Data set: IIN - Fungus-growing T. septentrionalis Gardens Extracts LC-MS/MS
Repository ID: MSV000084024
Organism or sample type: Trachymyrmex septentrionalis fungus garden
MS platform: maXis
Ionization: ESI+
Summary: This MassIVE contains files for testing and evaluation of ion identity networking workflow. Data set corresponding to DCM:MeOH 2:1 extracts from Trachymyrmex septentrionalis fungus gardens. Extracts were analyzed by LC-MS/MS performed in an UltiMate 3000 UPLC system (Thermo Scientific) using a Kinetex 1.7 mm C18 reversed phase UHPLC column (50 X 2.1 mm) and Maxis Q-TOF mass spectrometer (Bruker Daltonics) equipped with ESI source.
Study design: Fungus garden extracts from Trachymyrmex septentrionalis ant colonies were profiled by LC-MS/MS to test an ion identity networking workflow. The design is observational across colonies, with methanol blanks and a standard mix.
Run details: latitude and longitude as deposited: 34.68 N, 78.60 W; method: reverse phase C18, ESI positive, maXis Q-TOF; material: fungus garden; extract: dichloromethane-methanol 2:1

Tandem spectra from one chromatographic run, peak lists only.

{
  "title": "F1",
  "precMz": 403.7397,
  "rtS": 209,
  "peaks": [[133.084, 100], [144.077, 25], [152.063, 29], [177.110, 68], [196.125, 17], [233.069, 19], [270.882, 25], [309.173, 17], [321.129, 32], [323.231, 18], [370.010, 18], [373.980, 18], [382.697, 19], [389.176, 16]]
}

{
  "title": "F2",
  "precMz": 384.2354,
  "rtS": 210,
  "peaks": [[123.126, 4], [156.139, 45], [157.141, 9], [162.916, 4], [178.119, 23], [183.151, 100], [184.151, 6], [185.145, 3], [200.125, 4], [203.120, 9], [205.132, 88], [211.124, 6], [266.189, 3], [361.228, 4]]
}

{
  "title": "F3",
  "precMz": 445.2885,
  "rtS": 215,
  "peaks": [[102.070, 21], [124.112, 12], [133.087, 100], [155.105, 20], [158.981, 8], [166.088, 8], [168.111, 11], [177.113, 50], [178.116, 30], [221.144, 23], [240.108, 20], [249.119, 9], [283.173, 12], [425.196, 8]]
}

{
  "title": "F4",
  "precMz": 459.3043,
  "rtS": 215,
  "peaks": [[133.085, 86], [163.017, 77], [196.084, 92], [218.108, 100], [251.088, 81], [254.016, 76], [260.916, 83], [278.094, 84], [285.107, 62], [288.061, 99], [317.187, 69], [325.116, 84], [363.123, 71], [373.180, 89]]
}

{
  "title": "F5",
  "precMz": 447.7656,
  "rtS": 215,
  "peaks": [[102.060, 26], [122.061, 19], [133.084, 100], [133.107, 24], [144.986, 18], [146.099, 38], [175.055, 18], [179.139, 19], [195.112, 20], [196.086, 18], [221.162, 25], [227.109, 17], [239.150, 19], [284.143, 38]]
}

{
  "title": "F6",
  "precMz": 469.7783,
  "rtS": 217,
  "peaks": [[98.969, 16], [133.087, 100], [144.080, 11], [155.102, 11], [168.107, 11], [177.112, 53], [178.118, 10], [239.148, 12], [251.081, 11], [283.168, 16], [309.170, 11], [327.193, 12], [331.182, 15], [391.182, 12]]
}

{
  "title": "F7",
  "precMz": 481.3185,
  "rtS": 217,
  "peaks": [[98.055, 38], [133.087, 100], [177.117, 86], [183.026, 71], [188.107, 53], [266.139, 76], [279.043, 49], [308.882, 37], [322.981, 73], [386.084, 36], [399.255, 55], [410.898, 60], [447.232, 45], [479.257, 32]]
}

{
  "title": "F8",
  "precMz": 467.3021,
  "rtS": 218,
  "peaks": [[102.061, 18], [133.085, 100], [155.096, 21], [177.112, 92], [188.112, 22], [221.135, 26], [233.080, 20], [265.165, 22], [283.174, 24], [287.141, 19], [289.905, 16], [295.115, 17], [317.085, 16], [337.689, 28]]
}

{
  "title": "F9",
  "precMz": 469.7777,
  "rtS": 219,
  "peaks": [[98.011, 43], [102.066, 30], [133.087, 100], [134.082, 25], [159.094, 31], [177.111, 25], [181.116, 26], [221.135, 34], [243.084, 30], [265.163, 27], [294.171, 27], [340.139, 30], [347.169, 26], [365.025, 32]]
}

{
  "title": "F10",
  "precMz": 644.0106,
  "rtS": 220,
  "peaks": [[265.067, 18], [286.227, 15], [295.202, 15], [333.695, 17], [393.961, 23], [396.973, 16], [455.978, 15], [494.088, 16], [582.001, 24], [582.313, 22], [585.987, 15], [602.027, 100], [603.029, 22], [619.957, 17]]
}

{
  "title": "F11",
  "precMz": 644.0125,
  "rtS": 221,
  "peaks": [[133.085, 16], [252.929, 17], [258.174, 15], [274.019, 15], [370.957, 23], [390.967, 15], [491.046, 15], [582.004, 25], [582.045, 19], [582.303, 18], [602.018, 100], [603.011, 23], [619.961, 16], [642.370, 16]]
}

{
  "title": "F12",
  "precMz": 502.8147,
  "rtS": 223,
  "peaks": [[124.080, 12], [133.086, 100], [134.092, 14], [144.090, 9], [148.020, 8], [175.100, 14], [176.099, 7], [177.114, 36], [221.143, 15], [261.135, 7], [332.083, 10], [354.824, 7], [391.185, 7], [402.877, 8]]
}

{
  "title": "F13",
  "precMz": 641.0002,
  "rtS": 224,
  "peaks": [[214.148, 10], [240.967, 10], [277.193, 12], [300.997, 12], [319.986, 11], [332.982, 16], [351.965, 10], [477.983, 10], [516.874, 10], [518.006, 12], [549.291, 15], [602.017, 100], [603.017, 11], [641.006, 38]]
}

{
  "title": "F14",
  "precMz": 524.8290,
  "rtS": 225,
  "peaks": [[126.144, 11], [131.090, 10], [133.085, 100], [146.093, 13], [155.097, 20], [159.100, 12], [161.103, 12], [166.088, 12], [168.140, 12], [175.101, 11], [177.110, 23], [178.113, 18], [239.140, 18], [328.179, 18]]
}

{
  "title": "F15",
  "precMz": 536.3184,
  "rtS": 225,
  "peaks": [[113.052, 16], [133.085, 100], [144.078, 53], [166.093, 32], [177.112, 44], [188.110, 19], [204.168, 14], [221.145, 15], [222.170, 15], [251.085, 14], [265.166, 20], [266.177, 15], [513.299, 26], [528.317, 15]]
}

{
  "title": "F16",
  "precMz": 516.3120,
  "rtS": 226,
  "peaks": [[102.060, 16], [112.931, 12], [117.014, 15], [133.084, 100], [134.095, 23], [168.104, 19], [177.108, 50], [221.080, 12], [221.142, 13], [241.144, 11], [250.915, 12], [254.985, 15], [431.030, 16], [457.251, 12]]
}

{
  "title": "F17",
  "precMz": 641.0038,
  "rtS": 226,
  "peaks": [[181.031, 15], [186.969, 15], [187.137, 15], [281.089, 20], [290.937, 16], [320.760, 15], [370.174, 15], [375.000, 14], [428.122, 14], [518.013, 17], [553.965, 16], [602.012, 100], [603.040, 28], [640.995, 50]]
}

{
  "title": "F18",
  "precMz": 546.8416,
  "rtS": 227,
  "peaks": [[113.065, 13], [117.091, 12], [124.076, 18], [131.075, 19], [133.086, 100], [166.090, 12], [168.108, 11], [175.089, 11], [177.112, 51], [188.103, 21], [221.135, 26], [309.204, 13], [315.086, 15], [367.008, 20]]
}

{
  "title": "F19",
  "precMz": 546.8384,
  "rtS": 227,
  "peaks": [[102.069, 38], [113.060, 14], [131.074, 15], [133.086, 100], [146.104, 16], [177.054, 20], [177.125, 22], [210.121, 17], [221.139, 28], [223.167, 15], [313.214, 14], [327.280, 15], [360.832, 16], [372.987, 16]]
}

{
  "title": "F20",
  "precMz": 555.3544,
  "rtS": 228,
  "peaks": [[117.086, 25], [133.083, 46], [134.096, 17], [155.106, 19], [166.091, 27], [169.017, 17], [169.119, 24], [172.848, 18], [177.112, 100], [179.145, 16], [221.141, 64], [265.146, 17], [316.087, 17], [328.179, 17]]
}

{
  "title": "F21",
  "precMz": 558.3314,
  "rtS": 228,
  "peaks": [[102.066, 33], [111.076, 29], [133.088, 100], [134.089, 14], [146.094, 24], [161.118, 12], [177.113, 98], [177.148, 14], [196.853, 13], [199.129, 13], [268.113, 15], [283.179, 13], [347.178, 12], [393.143, 12]]
}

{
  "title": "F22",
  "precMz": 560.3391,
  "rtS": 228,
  "peaks": [[102.070, 16], [117.096, 13], [124.082, 15], [131.077, 25], [133.088, 100], [164.129, 16], [177.115, 41], [186.132, 12], [188.114, 15], [263.142, 14], [289.180, 14], [518.992, 13], [557.800, 17], [558.271, 11]]
}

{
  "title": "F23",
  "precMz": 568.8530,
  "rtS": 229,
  "peaks": [[124.082, 12], [133.063, 8], [133.090, 100], [133.116, 9], [134.093, 12], [135.097, 8], [166.095, 8], [169.143, 8], [175.100, 13], [177.114, 61], [188.105, 8], [199.134, 10], [309.195, 9], [507.292, 8]]
}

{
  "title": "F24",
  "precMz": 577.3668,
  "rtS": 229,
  "peaks": [[133.089, 100], [144.081, 47], [166.100, 24], [175.101, 10], [176.104, 10], [177.114, 53], [192.146, 9], [221.143, 32], [233.065, 10], [254.145, 11], [283.182, 12], [340.884, 10], [398.232, 10], [490.749, 11]]
}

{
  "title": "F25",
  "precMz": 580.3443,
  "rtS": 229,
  "peaks": [[117.098, 32], [133.085, 100], [144.082, 27], [166.089, 23], [175.096, 41], [177.113, 69], [178.114, 24], [188.107, 50], [221.129, 31], [222.137, 36], [283.180, 25], [309.197, 28], [322.958, 22], [327.194, 22]]
}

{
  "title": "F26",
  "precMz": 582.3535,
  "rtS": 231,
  "peaks": [[113.058, 8], [122.057, 7], [131.069, 12], [133.085, 100], [134.090, 12], [135.103, 8], [159.077, 7], [177.116, 13], [232.148, 11], [268.982, 10], [301.124, 9], [309.190, 7], [498.239, 7], [579.829, 7]]
}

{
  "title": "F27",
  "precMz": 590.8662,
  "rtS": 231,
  "peaks": [[102.059, 21], [122.071, 21], [124.079, 14], [131.073, 17], [133.088, 100], [133.114, 26], [144.064, 13], [177.116, 78], [223.151, 14], [265.167, 15], [309.171, 13], [402.091, 15], [425.208, 13], [438.475, 12]]
}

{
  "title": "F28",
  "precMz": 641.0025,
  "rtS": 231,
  "peaks": [[223.093, 12], [347.114, 12], [393.943, 11], [468.938, 12], [499.813, 11], [521.982, 13], [540.018, 11], [540.771, 13], [573.037, 16], [583.024, 16], [602.014, 100], [603.030, 12], [604.353, 14], [620.336, 13]]
}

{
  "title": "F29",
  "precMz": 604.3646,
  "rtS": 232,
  "peaks": [[102.069, 10], [111.074, 9], [124.083, 9], [133.087, 100], [144.076, 9], [156.101, 9], [166.096, 13], [177.113, 49], [202.974, 9], [221.142, 8], [257.046, 9], [506.876, 9], [601.318, 23], [602.304, 9]]
}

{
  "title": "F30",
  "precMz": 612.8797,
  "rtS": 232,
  "peaks": [[133.086, 100], [135.102, 13], [155.104, 11], [159.070, 12], [175.097, 22], [177.111, 71], [221.140, 39], [243.147, 10], [245.136, 11], [267.174, 9], [287.154, 10], [291.172, 12], [353.223, 16], [585.553, 12]]
}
